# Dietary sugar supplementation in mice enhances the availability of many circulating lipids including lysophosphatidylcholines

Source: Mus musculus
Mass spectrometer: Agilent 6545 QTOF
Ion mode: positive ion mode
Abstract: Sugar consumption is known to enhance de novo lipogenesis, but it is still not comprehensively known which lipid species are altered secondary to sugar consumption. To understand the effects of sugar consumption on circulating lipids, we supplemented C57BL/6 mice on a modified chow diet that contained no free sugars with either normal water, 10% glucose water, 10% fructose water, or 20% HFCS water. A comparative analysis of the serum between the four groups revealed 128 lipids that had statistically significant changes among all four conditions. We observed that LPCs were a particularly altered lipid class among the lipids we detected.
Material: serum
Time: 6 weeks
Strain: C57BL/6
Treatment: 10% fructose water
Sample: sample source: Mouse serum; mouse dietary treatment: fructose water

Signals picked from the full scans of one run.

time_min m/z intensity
1.39 327.2 5.8e3
1.40 564.4 4.9e3
1.41 520.3 6.7e3
1.41 525.3 3.4e3
1.41 569.3 2.3e3
1.41 432.3 1.0e4
1.41 476.3 8.3e3
1.41 437.2 8.1e3
1.41 481.3 5.5e3
1.41 235.2 3.0e3
1.41 231.1 2.5e3
1.41 415.3 2.1e3
1.42 261.1 2.2e4
1.42 393.2 1.2e4
1.42 274.1 3.3e3
1.42 227.0 2.2e3
1.43 349.2 1.9e4
1.43 371.2 4.6e3
1.43 384.8 2.2e3
1.44 305.2 3.1e4
1.44 316.2 2.5e4
1.44 388.3 1.2e4
1.44 327.2 1.1e4
1.44 177.1 2.0e3
1.45 261.1 2.9e4
1.45 217.1 2.5e4
1.45 283.2 1.6e4
1.45 344.2 1.1e4
1.45 300.2 3.4e3
1.45 155.1 2.4e3
1.46 239.1 8.8e3
1.46 195.1 3.3e3
1.46 173.1 3.2e3
1.46 365.2 2.9e3
1.46 191.1 2.7e3
1.46 321.1 2.5e3
1.46 277.1 2.0e3
1.53 599.4 2.9e4
1.54 513.4 2.0e3
1.55 882.6 2.9e3
1.56 526.4 9.8e3
1.56 526.9 5.9e3
1.56 165.1 3.7e3
1.56 156.1 2.1e3
1.56 351.2 1.9e3
1.56 441.8 7.6e3
1.56 442.3 4.1e3
1.59 215.1 2.8e3
1.60 273.2 2.5e3
1.60 430.2 6.5e3
1.65 309.2 2.0e3
1.71 309.2 3.8e3
1.72 331.2 4.0e3
1.74 226.2 2.1e3
1.77 226.2 2.6e3
1.78 171.1 2.6e3
1.80 583.4 3.1e3
1.81 171.1 5.0e3
1.81 384.3 4.3e3
1.81 367.3 3.9e3
1.81 389.3 2.8e3
1.81 583.9 2.8e3
1.83 451.2 2.6e3
1.90 713.4 2.0e3
1.91 460.3 3.7e3
1.92 489.3 3.9e3
1.93 474.3 1.0e5
1.93 442.3 6.2e3
1.97 281.1 2.0e4
1.98 503.3 3.4e3
1.99 387.2 1.2e6
1.99 404.2 2.0e5
1.99 474.3 1.4e5
1.99 267.1 1.4e5
1.99 790.4 3.5e4
1.99 409.2 2.1e4
1.99 488.3 1.9e4
1.99 425.1 1.4e4
1.99 460.3 6.6e3
1.99 249.1 5.4e3
1.99 795.3 4.0e3
1.99 431.2 3.0e4
1.99 369.2 1.4e4
1.99 263.1 2.6e3
1.99 265.1 2.2e3
2.04 426.3 2.7e3
2.09 500.4 4.2e3
2.13 788.5 2.5e3
2.14 274.3 2.8e3
2.16 744.5 2.9e3
2.20 700.4 2.9e3
2.24 656.4 2.5e3
2.24 558.4 2.5e3
2.27 612.4 2.0e3
2.32 199.0 4.8e3
2.38 272.3 2.0e3
2.40 226.3 3.8e3
2.40 267.1 3.7e3
2.42 409.2 2.2e3
2.46 488.3 3.2e3
2.46 320.3 2.4e3
2.48 616.5 2.0e3
2.48 387.2 8.9e3
2.48 474.3 5.0e3
2.49 237.1 6.2e3
2.49 379.2 2.2e3
2.61 370.3 1.9e3
2.64 304.3 2.1e3
2.72 374.9 2.0e3
2.75 177.0 8.5e3
2.77 288.3 4.3e3
2.78 369.2 4.7e3
2.79 456.3 3.5e3
2.79 470.3 2.4e3
2.81 280.2 3.0e3
2.83 219.2 3.0e3
2.86 327.1 4.2e3
2.97 352.9 3.2e3
3.04 501.4 3.0e3
3.08 565.4 2.2e3
3.09 542.3 1.7e4
3.21 936.6 2.5e3
3.26 159.0 3.7e3
3.26 468.3 3.6e3
3.30 518.3 9.4e3
3.30 892.5 3.6e3
3.33 848.5 4.5e3
3.36 286.3 2.0e3
3.39 804.5 4.9e3
3.46 760.5 4.5e3
3.47 568.3 3.7e4
3.54 716.4 3.8e3
3.55 704.5 2.0e3
3.57 672.4 3.1e3
3.58 494.3 3.1e4
3.61 515.4 2.6e3
3.61 660.5 2.4e3
3.63 314.3 5.1e3
3.63 628.4 2.1e3
3.64 544.3 4.7e4
3.64 616.5 2.5e3
3.66 501.4 1.9e3
3.69 568.3 2.6e5
3.69 616.5 3.2e3
3.69 572.4 3.0e3
3.72 184.1 4.7e3
3.74 268.3 2.3e3
3.74 520.3 6.9e4
3.74 572.4 4.0e3
3.79 528.4 5.1e3
3.83 528.4 5.3e3
3.84 616.2 2.0e4
3.84 526.3 3.0e3
3.85 528.4 5.1e3
3.89 544.3 4.0e5
3.93 484.4 6.9e3
3.98 440.4 7.6e3
4.05 520.3 4.9e5
4.05 542.3 2.4e3
4.05 379.3 2.1e3
4.07 396.3 6.7e3
4.11 371.2 3.5e3
4.13 502.3 2.3e3
4.13 335.3 3.5e3
4.13 352.3 2.5e3
4.17 570.4 3.2e3
4.22 291.3 2.3e3
4.28 546.4 3.5e3
4.44 369.1 2.7e3
4.47 766.5 1.9e3
4.52 184.1 3.7e3
4.53 496.3 5.9e4
4.57 722.5 2.0e3
4.62 678.5 2.7e3
4.63 546.4 2.6e4
4.64 506.3 1.2e4
4.65 576.3 6.0e4
4.65 369.2 5.0e3
4.65 533.3 2.1e3
4.65 562.3 2.0e3
4.66 249.1 4.9e3
4.66 489.2 4.8e4
4.66 590.3 1.1e4
4.67 600.5 2.1e3
4.72 634.5 3.7e3
4.76 556.4 2.5e3
4.78 590.4 3.2e3
4.86 512.4 2.7e3
4.91 546.4 2.9e3
4.91 952.6 2.3e3
4.93 496.3 4.5e5
4.93 518.3 3.0e3
4.94 184.1 3.5e3
4.96 468.4 2.8e3
4.97 522.4 2.3e4
4.99 502.4 2.0e3
5.00 908.6 2.1e3
5.10 864.5 2.6e3
5.10 424.4 2.1e3
5.17 282.3 5.1e3
5.20 454.3 5.4e3
5.20 820.5 2.2e3
5.22 426.4 2.4e3
5.30 321.2 2.3e3
5.31 281.2 3.1e3
5.38 522.4 2.3e5
5.49 282.3 5.3e3
5.50 614.5 2.0e3
5.56 570.5 2.2e3
5.71 526.4 2.5e3
5.72 282.3 5.9e3
5.75 482.4 2.7e3
5.85 321.2 2.2e3
5.88 482.4 2.3e3
5.99 356.4 3.5e3
6.40 590.3 3.0e3
6.41 576.3 4.4e3
6.70 525.4 1.9e3
6.73 524.4 6.4e3
6.84 411.2 2.0e3
7.22 524.4 5.6e4
7.43 738.4 3.9e4
7.45 654.3 1.7e5
7.45 724.4 8.6e4
7.45 637.3 7.9e4
7.45 659.3 1.4e4
7.45 681.3 8.6e3
7.45 675.3 3.4e3
7.54 482.3 4.2e3
8.03 440.4 2.1e4
8.04 283.3 2.0e3
8.87 430.4 2.4e3
9.49 473.4 3.4e3
10.19 283.3 3.0e3
10.23 282.3 1.8e4
10.24 220.9 3.6e3
10.24 304.3 3.1e3
10.24 418.9 2.0e3
10.25 256.3 2.8e3
10.25 396.9 2.0e3
10.26 284.3 1.1e4
10.54 681.5 2.5e3
10.59 310.3 1.5e4
10.64 659.5 2.4e3
10.73 637.5 3.0e3
10.73 638.0 2.1e3
10.80 615.5 3.1e3
10.81 616.0 1.9e3
10.89 593.4 3.2e3
10.90 593.9 2.2e3
10.97 310.3 5.9e3
11.00 571.4 2.9e3
11.00 571.9 1.9e3
11.03 468.4 1.6e4
11.03 298.3 2.1e3
11.10 549.4 2.7e3
11.21 527.4 2.2e3
11.31 505.4 2.0e3
11.61 478.4 2.1e3
11.62 458.4 2.0e3
11.63 413.3 2.0e3
11.81 816.6 2.3e3
11.85 393.3 5.9e3
11.85 458.4 2.2e3
11.85 371.3 5.5e3
11.97 772.6 1.9e3
12.29 684.6 2.0e3
12.31 417.2 3.2e3
12.32 724.4 4.6e3
12.38 708.4 3.2e5
12.38 722.4 2.0e5
12.38 638.3 9.4e4
12.38 621.3 8.3e4
12.38 643.3 4.4e4
12.38 736.4 1.2e4
12.38 665.3 7.4e3
12.38 659.3 6.5e3
12.38 1263.6 3.2e3
12.38 694.4 2.9e3
12.53 540.4 6.3e3
12.70 312.3 2.9e4
12.70 334.3 7.0e3
12.71 282.3 1.1e4
12.72 304.3 3.7e3
12.77 360.3 4.1e4
12.77 697.7 8.0e3
12.77 382.4 2.7e3
12.78 619.6 3.9e3
12.82 212.2 2.5e3
12.82 268.3 2.2e3
12.82 303.3 2.0e3
12.82 156.1 1.9e3
12.83 338.3 7.4e5
12.83 675.7 3.5e5
12.83 321.3 1.0e4
12.83 254.2 2.3e3
12.83 226.2 2.0e3
12.83 198.2 2.0e3
12.84 170.2 2.2e3
12.84 240.2 2.0e3
13.21 697.7 2.3e3
13.21 338.3 2.2e5
13.21 675.7 5.3e4
13.21 321.3 3.1e3
13.22 360.3 5.3e3
13.29 642.4 4.3e3
13.31 712.5 3.2e3
13.46 441.3 2.2e3
13.58 506.4 2.1e3
14.08 242.9 2.0e3
14.19 801.6 1.4e4
14.19 822.5 8.2e3
14.59 804.6 2.8e3
14.65 804.6 2.1e3
14.81 340.4 6.9e4
14.81 679.7 7.4e3
14.81 638.4 1.9e3
14.83 705.7 2.4e3
14.84 366.4 1.5e4
14.91 568.5 3.5e3
14.95 522.5 2.6e3
14.96 429.4 3.9e3
14.97 740.5 3.5e3
14.98 670.5 2.8e3
14.98 780.6 2.6e3
15.17 366.4 3.2e3
15.25 780.6 9.3e3
15.26 807.6 2.5e3
15.29 806.6 5.2e3
15.31 756.6 6.7e3
15.40 318.3 2.4e3
15.51 782.6 3.8e3
15.68 756.6 4.2e3
15.74 725.6 5.5e3
15.76 703.6 2.1e4
15.81 1612.1 8.2e3
15.81 845.5 2.6e3
15.82 806.6 1.0e6
15.82 1231.3 2.1e3
15.83 1232.3 2.7e3
15.83 828.6 1.1e5
15.83 829.1 4.6e3
15.83 1634.1 3.7e3
15.83 1004.5 2.7e3
15.84 1231.8 3.1e3
15.85 844.5 5.4e3
15.85 896.5 5.0e3
15.87 913.5 2.6e3
15.88 832.6 8.5e3
15.97 738.6 2.2e3
15.98 832.6 7.5e4
15.98 854.6 1.3e4
16.07 931.5 2.0e3
16.09 832.6 6.5e4
16.11 909.5 2.1e4
16.11 732.6 1.8e4
16.12 904.6 7.2e4
16.12 805.6 5.6e3
16.12 974.7 3.7e3
16.13 782.6 1.3e6
16.13 627.5 5.8e4
16.13 887.6 3.8e4
16.16 782.6 1.5e6
16.16 764.5 1.0e4
16.17 1564.1 1.9e4
16.22 805.1 2.5e3
16.22 804.6 6.7e4
16.23 820.5 3.4e3
16.24 872.5 2.9e3
16.31 830.6 1.3e4
16.32 809.6 7.5e4
16.32 722.6 5.2e3
16.34 758.6 1.1e6
16.34 808.6 1.7e5
16.34 723.6 2.1e3
16.35 790.5 1.9e3
16.36 700.6 5.9e3
16.36 1540.1 2.9e3
16.36 1566.1 2.7e3
16.37 1516.1 1.4e4
16.38 758.6 1.2e6
16.38 1159.3 2.1e3
16.39 1538.1 4.0e3
16.40 1159.8 3.0e3
16.41 796.5 4.1e3
16.41 956.5 1.9e3
16.42 781.1 3.8e3
16.44 848.5 4.7e3
16.46 865.5 2.4e3
16.48 784.6 8.1e4
16.56 740.5 1.4e4
16.56 805.6 3.0e3
16.56 820.6 6.9e3
16.56 790.6 3.9e3
16.56 822.5 3.1e3
16.57 758.6 4.3e5
16.57 780.6 8.9e4
16.57 724.5 2.1e3
16.58 784.6 6.0e5
16.58 806.6 1.5e5
